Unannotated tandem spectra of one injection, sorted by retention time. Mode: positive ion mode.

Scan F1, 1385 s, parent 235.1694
ms2 = {
    110.9972: 5,
    113.0982: 5,
    118.1119: 86,
    123.0106: 7,
    128.9326: 4,
    131.0633: 4,
    135.1230: 7,
    137.0605: 19,
    151.0828: 19,
    175.0798: 12,
    177.2158: 6,
    179.1116: 49,
    189.2057: 11,
    193.0887: 19,
    202.2477: 6,
    207.1493: 8,
    217.1572: 100
}

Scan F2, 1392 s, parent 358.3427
ms2 = {
    123.1060: 14,
    190.1720: 15,
    207.1093: 27,
    210.2085: 12,
    214.2035: 16,
    235.1471: 15,
    262.2780: 12,
    267.3239: 18,
    269.2509: 22,
    270.1782: 19,
    288.3423: 15,
    295.0771: 41,
    302.2932: 50,
    303.1724: 18,
    313.0993: 44,
    314.1392: 31,
    316.2558: 17,
    323.1651: 16,
    337.8798: 17,
    340.2426: 100,
    341.2536: 64,
    350.3675: 22
}

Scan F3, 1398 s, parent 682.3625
ms2 = {
    525.1802: 16,
    581.2428: 100,
    582.2469: 8,
    637.3057: 50,
    638.3094: 5
}

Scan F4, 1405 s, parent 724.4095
ms2 = {
    184.0510: 5,
    212.0471: 5,
    399.1538: 7,
    401.2435: 5,
    461.5131: 5,
    501.5721: 5,
    520.3843: 9,
    599.4748: 8,
    626.7023: 4,
    637.3990: 13,
    639.3303: 7,
    647.5822: 8,
    661.6526: 6,
    665.2831: 4,
    666.5953: 16,
    674.4971: 12,
    675.5005: 100,
    679.5852: 6,
    690.5974: 92,
    692.4971: 59,
    707.4661: 6,
    716.1625: 17
}

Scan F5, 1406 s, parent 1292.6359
ms2 = {
    463.4152: 5,
    636.6101: 16,
    656.4163: 13,
    659.5964: 5,
    660.6686: 5,
    830.9559: 10,
    898.5277: 8,
    974.8188: 100,
    1077.8641: 17,
    1088.8856: 5,
    1159.6041: 5,
    1170.6256: 29,
    1205.9468: 13,
    1210.7247: 14,
    1234.8647: 5,
    1254.3073: 16,
    1274.9830: 8,
    1275.9744: 9
}

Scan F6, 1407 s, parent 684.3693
ms2 = {
    526.1848: 7,
    527.1848: 10,
    582.2443: 33,
    583.2479: 100,
    638.3072: 7,
    639.3109: 66
}

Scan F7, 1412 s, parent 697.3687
ms2 = {
    493.1138: 9,
    525.1777: 12,
    581.2421: 100,
    637.3046: 90,
    659.2851: 27,
    660.2904: 7
}

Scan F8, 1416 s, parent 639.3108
ms2 = {
    393.0865: 5,
    394.0895: 8,
    395.0913: 6,
    526.1830: 15,
    527.1859: 30,
    582.2451: 22,
    583.2483: 100,
    639.3115: 16
}

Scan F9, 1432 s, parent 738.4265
ms2 = {
    283.2947: 19,
    350.1985: 14,
    378.4501: 25,
    399.0126: 16,
    433.1511: 17,
    545.7259: 15,
    599.7233: 14,
    622.7581: 19,
    637.3813: 31,
    649.6940: 18,
    653.3682: 36,
    679.8278: 21,
    681.5206: 19,
    688.7088: 18,
    689.7347: 40,
    694.6359: 20,
    703.8588: 18,
    714.6862: 17,
    716.9419: 14,
    720.5786: 32,
    721.7571: 100,
    731.6520: 15
}

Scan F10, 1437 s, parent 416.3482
ms2 = {
    135.1175: 10,
    272.3051: 10,
    283.2854: 95,
    284.2800: 12,
    297.2991: 100,
    302.1589: 9,
    311.3665: 7,
    328.2136: 13,
    329.1717: 11,
    331.2395: 9,
    332.0482: 14,
    339.2401: 9,
    353.4368: 13,
    357.1069: 8,
    359.2077: 13,
    360.2693: 6,
    371.3413: 38,
    381.3928: 13,
    387.4615: 10,
    398.3857: 69,
    399.4148: 75,
    400.4390: 10
}

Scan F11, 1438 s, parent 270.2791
ms2 = {
    134.1629: 4,
    136.9998: 10,
    158.1810: 100,
    172.1508: 9,
    181.1441: 5,
    188.1746: 7,
    197.1000: 7,
    206.2068: 5,
    207.0177: 11,
    212.2159: 8,
    213.1981: 10,
    215.1216: 5,
    220.2492: 5,
    224.2004: 17,
    228.2822: 12,
    252.2572: 72,
    253.1928: 8
}

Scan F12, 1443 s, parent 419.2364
ms2 = {
    116.9596: 35,
    193.0173: 22,
    219.0342: 6,
    221.0643: 49,
    297.1098: 100,
    401.2313: 9
}

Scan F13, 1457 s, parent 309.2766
ms2 = {
    95.0638: 7,
    109.1055: 8,
    111.1100: 6,
    113.1367: 4,
    123.0437: 8,
    137.1254: 11,
    141.1022: 5,
    151.0556: 8,
    179.1918: 6,
    183.2300: 6,
    193.0806: 8,
    203.1635: 5,
    207.1888: 5,
    225.0068: 11,
    231.2760: 6,
    233.1906: 16,
    235.2367: 6,
    239.2438: 5,
    251.2723: 9,
    263.2886: 6,
    273.2328: 39,
    291.3259: 100
}

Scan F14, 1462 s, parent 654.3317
ms2 = {
    569.2856: 8,
    596.5726: 6,
    623.9941: 5,
    636.7963: 22,
    637.4603: 100,
    645.1693: 5
}

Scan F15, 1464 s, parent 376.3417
ms2 = {
    83.0325: 10,
    95.0853: 4,
    109.1287: 5,
    113.0469: 40,
    130.9674: 100,
    156.1080: 5,
    191.1221: 6,
    275.2969: 6,
    331.3447: 4,
    358.3451: 17,
    359.3316: 9
}

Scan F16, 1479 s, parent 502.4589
ms2 = {
    140.1014: 9,
    251.1215: 6,
    363.3496: 28,
    364.3216: 46,
    377.2065: 34,
    390.3737: 74,
    391.3480: 100,
    461.2361: 4,
    485.3843: 8,
    486.3773: 6
}

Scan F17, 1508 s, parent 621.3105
ms2 = {
    565.3853: 100,
    566.3846: 20
}

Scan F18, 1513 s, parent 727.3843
ms2 = {
    184.0737: 4,
    369.1814: 24,
    557.2018: 13,
    613.2679: 97,
    669.3309: 100
}

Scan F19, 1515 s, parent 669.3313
ms2 = {
    181.0261: 10,
    301.1561: 8,
    313.1197: 6,
    369.1824: 71,
    501.1441: 4,
    557.2063: 35,
    613.2682: 100,
    669.3308: 40
}

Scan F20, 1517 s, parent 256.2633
ms2 = {
    113.0480: 9,
    125.0893: 10,
    126.0424: 5,
    139.1195: 22,
    150.1250: 19,
    177.1321: 7,
    183.0316: 8,
    192.2127: 5,
    196.1843: 31,
    201.0844: 8,
    209.2285: 23,
    210.2626: 18,
    213.0517: 14,
    220.1573: 12,
    221.1181: 12,
    229.0690: 17,
    238.1960: 43,
    239.2259: 100
}

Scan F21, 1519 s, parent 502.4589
ms2 = {
    140.1433: 18,
    251.1985: 2,
    277.2137: 1,
    363.3226: 12,
    389.3383: 5,
    390.3337: 16,
    502.4584: 100
}

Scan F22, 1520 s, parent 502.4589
ms2 = {
    140.0750: 7,
    251.2012: 4,
    363.4052: 35,
    377.3917: 6,
    389.3832: 7,
    390.3914: 100,
    391.4780: 7,
    484.4880: 7,
    485.4216: 17
}

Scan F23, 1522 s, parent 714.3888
ms2 = {
    369.1821: 38,
    557.2059: 18,
    613.2680: 100,
    669.3306: 90
}

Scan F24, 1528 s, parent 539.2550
ms2 = {
    131.0750: 5,
    158.9848: 37,
    174.9479: 17,
    231.0395: 25,
    253.1171: 18,
    479.4904: 5,
    483.2419: 100,
    521.4247: 9,
    522.3879: 14
}

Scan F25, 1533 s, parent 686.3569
ms2 = {
    356.1095: 22,
    357.2197: 17,
    429.1281: 72,
    430.1668: 24,
    431.1662: 68,
    432.2841: 19,
    473.2550: 18,
    514.5610: 21,
    546.5967: 48,
    555.3774: 38,
    583.4091: 23,
    586.3638: 20,
    601.2934: 53,
    613.4420: 19,
    626.5403: 99,
    627.5405: 59,
    640.9193: 25,
    655.1779: 33,
    664.4346: 19,
    668.4103: 58,
    669.4952: 100,
    677.6412: 59
}

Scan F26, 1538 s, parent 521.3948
ms2 = {
    177.1381: 8,
    258.1536: 8,
    265.0897: 11,
    295.3181: 8,
    313.1917: 13,
    327.1358: 11,
    349.4290: 17,
    420.3368: 14,
    421.6597: 10,
    433.2547: 10,
    434.2607: 15,
    435.8807: 21,
    440.5133: 9,
    461.4154: 78,
    464.3482: 12,
    465.4561: 15,
    476.3401: 10,
    477.4709: 9,
    486.3932: 18,
    503.4692: 100,
    504.3641: 96,
    505.0748: 13
}

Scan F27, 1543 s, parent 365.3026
ms2 = {
    97.0421: 6,
    123.0375: 6,
    127.1016: 4,
    163.0969: 4,
    189.1331: 4,
    197.1773: 6,
    205.2640: 4,
    243.2187: 10,
    249.2955: 5,
    253.2299: 5,
    281.1371: 5,
    302.3658: 5,
    309.2286: 6,
    329.3371: 4,
    347.2718: 100,
    348.3450: 9,
    349.2577: 6,
    356.8536: 5
}

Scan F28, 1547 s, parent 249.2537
ms2 = {
    118.0790: 18,
    132.0778: 100,
    176.1739: 6,
    231.1623: 13,
    232.1613: 6
}

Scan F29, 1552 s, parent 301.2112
ms2 = {
    135.0879: 5,
    161.1984: 5,
    173.1526: 5,
    175.1963: 6,
    203.1178: 9,
    227.1820: 12,
    231.2383: 4,
    240.2571: 6,
    241.2400: 16,
    242.2426: 10,
    245.2381: 9,
    283.3542: 100
}

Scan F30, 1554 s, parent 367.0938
ms2 = {
    97.1176: 6,
    109.1222: 7,
    123.0063: 17,
    137.1067: 5,
    151.0836: 7,
    177.2107: 4,
    179.1756: 6,
    193.1687: 8,
    235.2227: 4,
    307.2234: 9,
    309.0285: 100,
    311.3192: 6,
    321.3695: 5,
    325.3152: 4,
    335.3007: 4,
    340.2067: 31,
    349.2965: 70
}

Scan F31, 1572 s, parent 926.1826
ms2 = {
    340.0897: 20,
    524.2704: 5,
    551.0922: 5,
    552.2477: 100,
    570.2547: 67,
    573.4670: 8,
    582.5513: 5,
    648.7053: 8,
    839.6422: 6,
    841.4901: 9,
    865.0616: 4,
    868.6677: 4,
    903.6524: 6,
    907.7144: 6,
    908.8987: 20
}

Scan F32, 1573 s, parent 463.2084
ms2 = {
    207.9749: 5,
    208.9839: 5,
    223.9777: 20,
    224.9787: 100
}

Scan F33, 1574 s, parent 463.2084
ms2 = {
    126.1129: 7,
    165.1112: 6,
    207.0060: 7,
    243.0824: 14,
    301.3443: 7,
    343.2835: 11,
    349.2895: 7,
    363.4449: 8,
    376.3723: 21,
    378.1455: 12,
    389.2538: 7,
    390.3491: 22,
    403.2442: 34,
    405.3989: 18,
    407.2875: 7,
    419.4492: 7,
    427.4410: 14,
    431.3885: 9,
    433.2805: 7,
    445.2325: 100,
    446.1582: 82,
    461.2380: 9
}

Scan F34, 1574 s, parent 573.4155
ms2 = {
    104.1062: 5,
    142.9239: 4,
    207.2538: 4,
    275.8671: 4,
    294.9494: 6,
    389.8257: 4,
    394.2964: 5,
    427.4502: 4,
    482.9086: 4,
    511.7545: 3,
    514.2947: 15,
    573.4148: 100
}

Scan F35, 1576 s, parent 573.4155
ms2 = {
    232.9901: 17,
    294.9941: 21,
    313.2995: 20,
    327.2223: 18,
    366.3715: 18,
    405.3576: 17,
    426.4037: 42,
    435.4407: 15,
    475.4657: 18,
    485.4907: 15,
    489.2889: 18,
    492.4792: 15,
    510.4354: 31,
    513.3804: 22,
    514.5305: 67,
    515.4473: 17,
    527.6717: 26,
    528.5074: 26,
    536.9432: 33,
    555.5521: 100,
    556.4994: 66,
    564.6603: 40
}

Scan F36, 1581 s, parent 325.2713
ms2 = {
    109.1464: 6,
    123.0744: 5,
    163.1561: 5,
    165.0958: 6,
    167.1395: 10,
    205.1958: 9,
    237.1851: 5,
    239.2051: 4,
    241.1891: 5,
    251.2451: 6,
    252.1861: 5,
    265.1268: 13,
    267.1616: 8,
    269.0752: 7,
    281.2897: 4,
    307.2620: 100,
    308.3429: 16
}

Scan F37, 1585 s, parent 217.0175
ms2 = {
    99.0752: 4,
    129.0625: 13,
    147.0106: 7,
    155.0957: 32,
    157.1437: 99,
    158.0556: 11,
    172.1472: 5,
    173.1034: 90,
    175.0602: 9,
    199.1868: 100,
    200.1108: 17
}

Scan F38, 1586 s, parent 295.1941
ms2 = {
    95.0855: 1,
    97.1009: 1,
    99.0801: 1,
    109.1011: 1,
    123.1164: 1,
    137.1319: 1,
    151.1480: 1,
    277.2119: 1,
    295.1938: 100
}

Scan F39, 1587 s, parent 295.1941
ms2 = {
    81.0726: 7,
    83.0562: 6,
    97.1323: 9,
    111.1453: 6,
    123.1036: 15,
    127.1289: 4,
    137.0840: 12,
    151.0186: 21,
    153.1095: 5,
    179.1933: 4,
    193.2087: 7,
    207.2145: 9,
    211.2591: 5,
    217.1685: 5,
    221.2286: 10,
    241.2157: 5,
    249.2498: 15,
    251.1981: 6,
    259.3094: 12,
    263.3290: 4,
    277.2750: 100
}

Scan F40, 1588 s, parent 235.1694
ms2 = {
    118.1396: 100,
    137.0864: 5,
    165.1741: 5,
    179.1684: 19,
    189.2382: 8,
    193.1152: 11,
    207.1693: 5,
    217.2289: 28
}

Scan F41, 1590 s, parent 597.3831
ms2 = {
    184.9794: 11,
    219.1678: 26,
    229.0427: 17,
    301.2799: 12,
    309.2150: 10,
    339.2299: 10,
    341.1711: 29,
    342.2664: 21,
    353.3791: 10,
    359.3582: 17,
    407.3235: 11,
    427.3396: 10,
    519.7149: 15,
    521.4806: 14,
    537.4100: 37,
    539.3878: 40,
    541.3726: 13,
    552.5543: 15,
    555.4572: 22,
    578.5654: 17,
    579.4617: 100,
    580.4692: 33
}

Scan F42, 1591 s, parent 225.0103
ms2 = {
    97.0172: 5,
    109.1067: 6,
    111.0916: 9,
    121.1269: 4,
    139.0482: 7,
    141.1410: 6,
    161.1440: 5,
    164.9347: 9,
    166.9439: 24,
    167.9732: 6,
    179.1699: 17,
    183.1284: 16,
    197.1830: 8,
    206.1076: 11,
    207.1403: 100,
    208.1269: 8
}

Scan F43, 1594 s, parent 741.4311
ms2 = {
    241.2284: 10,
    301.2595: 9,
    441.2493: 10,
    463.3439: 43,
    464.4571: 15,
    485.4166: 43,
    509.4310: 16,
    602.9745: 11,
    609.9653: 14,
    654.4750: 8,
    656.5114: 44,
    665.5564: 15,
    681.5181: 22,
    682.5341: 47,
    683.5292: 39,
    698.6919: 16,
    703.0927: 12,
    705.5878: 11,
    721.1203: 14,
    723.6328: 100,
    724.7238: 12,
    732.4252: 20
}

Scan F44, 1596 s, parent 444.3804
ms2 = {
    107.9360: 12,
    169.1699: 8,
    197.0074: 12,
    245.0526: 5,
    285.3009: 5,
    301.3523: 27,
    323.3208: 6,
    335.3349: 9,
    359.3504: 41,
    363.3050: 6,
    365.3570: 6,
    378.4146: 7,
    384.4463: 33,
    385.3438: 5,
    386.4724: 26,
    387.4744: 7,
    399.4214: 60,
    421.9533: 8,
    426.4851: 100,
    427.4240: 65,
    428.3065: 38,
    429.2306: 47
}

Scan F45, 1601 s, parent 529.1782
ms2 = {
    155.1367: 18,
    173.1509: 5,
    220.1362: 7,
    277.2952: 5,
    340.1680: 9,
    385.3720: 6,
    391.4224: 31,
    427.3756: 9,
    441.3578: 5,
    444.3345: 48,
    447.5154: 13,
    465.7336: 15,
    466.5497: 11,
    469.3903: 11,
    470.4439: 6,
    471.3630: 20,
    473.3564: 10,
    483.4926: 5,
    484.4594: 7,
    485.5183: 7,
    486.8567: 8,
    512.2770: 100
}

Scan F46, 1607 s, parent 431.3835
ms2 = {
    95.0855: 6,
    98.9839: 100,
    112.0500: 5,
    128.9533: 7,
    131.0053: 4,
    135.9933: 4,
    149.1361: 5,
    208.9530: 34,
    210.9504: 16,
    228.1966: 5,
    262.9541: 5,
    285.0253: 4,
    311.2957: 10,
    312.2964: 12,
    328.9348: 5,
    342.8396: 5,
    343.0175: 10,
    357.7028: 5,
    361.0246: 12,
    363.9520: 6
}

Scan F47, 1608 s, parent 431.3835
ms2 = {
    130.9983: 4,
    149.0644: 5,
    163.0759: 11,
    173.0749: 29,
    191.0932: 7,
    208.1334: 6,
    209.0859: 14,
    226.2427: 8,
    227.2573: 5,
    228.1611: 20,
    243.1594: 6,
    244.1403: 100,
    272.0980: 10,
    320.9348: 7,
    413.4144: 6
}

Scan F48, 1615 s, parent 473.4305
ms2 = {
    173.1034: 14,
    198.1089: 7,
    244.1744: 7,
    311.3240: 10,
    319.2786: 9,
    345.8622: 8,
    347.2740: 15,
    361.3280: 9,
    371.2709: 12,
    389.3781: 14,
    413.2144: 11,
    414.3587: 13,
    415.6601: 12,
    416.4554: 10,
    417.3812: 48,
    428.2749: 10,
    429.2054: 15,
    437.3932: 8,
    442.3254: 9,
    455.3171: 100,
    456.3807: 68,
    457.4673: 12
}

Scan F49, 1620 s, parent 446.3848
ms2 = {
    149.1073: 4,
    244.2093: 6,
    256.1524: 5,
    311.2068: 6,
    313.3882: 7,
    320.3061: 5,
    325.1534: 5,
    360.9457: 6,
    367.3134: 8,
    383.2745: 5,
    387.3555: 9,
    389.3693: 7,
    401.3567: 17,
    405.3797: 6,
    410.3584: 5,
    412.3772: 7,
    418.4543: 6,
    428.4252: 44,
    429.3175: 33,
    430.0784: 100,
    431.1970: 5,
    437.2884: 6
}

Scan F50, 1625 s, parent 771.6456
ms2 = {
    711.0858: 8,
    711.9056: 5,
    712.6595: 26,
    728.6978: 5,
    736.5282: 5,
    754.6790: 100,
    755.6363: 7
}

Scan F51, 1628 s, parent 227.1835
ms2 = {
    174.1341: 24,
    191.1303: 8,
    192.1333: 30,
    209.1852: 74,
    210.1665: 100
}

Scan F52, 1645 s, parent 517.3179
ms2 = {
    250.9368: 21,
    271.2505: 10,
    321.2372: 28,
    323.2466: 100,
    377.2105: 9,
    391.3411: 40,
    399.4319: 11,
    404.4668: 9,
    405.3117: 11,
    429.3686: 18,
    432.2436: 21,
    439.2858: 23,
    447.4158: 21,
    457.3799: 12,
    459.2874: 16,
    475.4969: 10,
    479.4379: 9,
    481.3257: 13,
    485.3538: 15,
    499.5265: 68,
    500.4648: 16,
    509.0579: 9
}

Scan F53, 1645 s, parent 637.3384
ms2 = {
    147.1168: 5,
    165.0310: 49,
    229.0986: 6,
    239.0833: 5,
    241.0625: 17,
    297.1247: 24,
    337.0238: 9,
    353.1874: 100,
    393.0860: 10,
    525.1608: 7,
    525.2241: 20,
    581.2057: 6,
    581.2859: 34,
    637.3457: 13
}

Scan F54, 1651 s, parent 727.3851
ms2 = {
    459.4598: 10,
    460.4344: 5,
    522.4398: 5,
    546.5757: 4,
    622.7685: 6,
    629.6643: 8,
    640.5539: 9,
    642.1819: 11,
    667.3966: 17,
    668.6165: 27,
    669.6011: 10,
    678.6160: 6,
    709.6440: 26,
    710.7575: 100
}

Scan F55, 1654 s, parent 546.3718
ms2 = {
    210.1272: 5,
    355.4002: 5,
    403.3858: 5,
    423.2302: 5,
    432.2016: 7,
    458.4960: 5,
    459.4415: 7,
    461.2875: 15,
    472.2805: 5,
    483.3569: 6,
    484.6795: 4,
    485.5302: 6,
    486.4876: 10,
    487.3684: 60,
    488.2078: 6,
    489.5108: 8,
    503.4307: 5,
    511.5245: 15,
    521.4218: 6,
    528.5754: 29,
    529.4327: 100,
    530.7916: 8
}

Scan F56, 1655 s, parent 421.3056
ms2 = {
    277.2237: 4,
    333.2347: 5,
    347.3398: 6,
    361.1932: 9,
    363.2296: 5,
    375.4016: 5,
    376.3619: 100,
    385.4568: 7,
    403.4004: 67,
    404.3376: 17
}

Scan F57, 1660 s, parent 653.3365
ms2 = {
    367.1699: 6,
    447.2436: 7,
    510.3363: 5,
    568.2148: 5,
    595.4022: 5,
    597.3212: 100,
    598.3735: 20,
    621.5641: 7,
    635.4206: 7
}

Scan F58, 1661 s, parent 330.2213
ms2 = {
    130.0887: 7,
    137.0719: 8,
    143.0874: 9,
    169.0913: 10,
    174.9849: 6,
    190.0942: 17,
    201.1761: 8,
    208.1848: 7,
    213.1084: 7,
    245.0042: 37,
    252.1973: 16,
    253.1470: 46,
    253.9693: 26,
    255.1796: 9,
    272.2098: 31,
    274.1859: 9,
    285.0446: 40,
    287.9393: 8,
    292.0423: 14,
    294.2774: 7,
    312.3394: 94,
    313.2280: 100
}

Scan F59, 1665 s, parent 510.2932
ms2 = {
    167.9269: 11,
    384.3349: 5,
    426.3976: 5,
    449.3183: 100,
    492.4613: 7,
    493.4992: 5
}

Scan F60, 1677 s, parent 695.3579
ms2 = {
    185.0041: 37,
    251.2440: 21,
    405.1068: 18,
    481.3666: 38,
    503.3402: 20,
    526.1974: 19,
    565.5098: 27,
    571.6292: 18,
    580.5128: 21,
    583.5212: 18,
    594.5915: 100,
    610.3803: 70,
    611.4661: 22,
    635.4848: 36,
    637.5175: 62,
    639.4560: 39,
    651.2607: 21,
    652.1364: 20,
    659.6935: 22,
    676.8769: 20,
    677.6429: 81,
    687.2137: 23
}

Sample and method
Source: Homo sapiens
Mass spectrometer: LTQ Orbitrap Velos
Preparation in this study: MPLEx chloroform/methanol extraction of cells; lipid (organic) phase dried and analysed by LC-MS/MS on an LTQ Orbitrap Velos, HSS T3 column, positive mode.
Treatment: icMERS-CoV infection
Method: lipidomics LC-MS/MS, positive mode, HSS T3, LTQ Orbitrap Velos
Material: primary lung fibroblasts
Time: 48 h
Study: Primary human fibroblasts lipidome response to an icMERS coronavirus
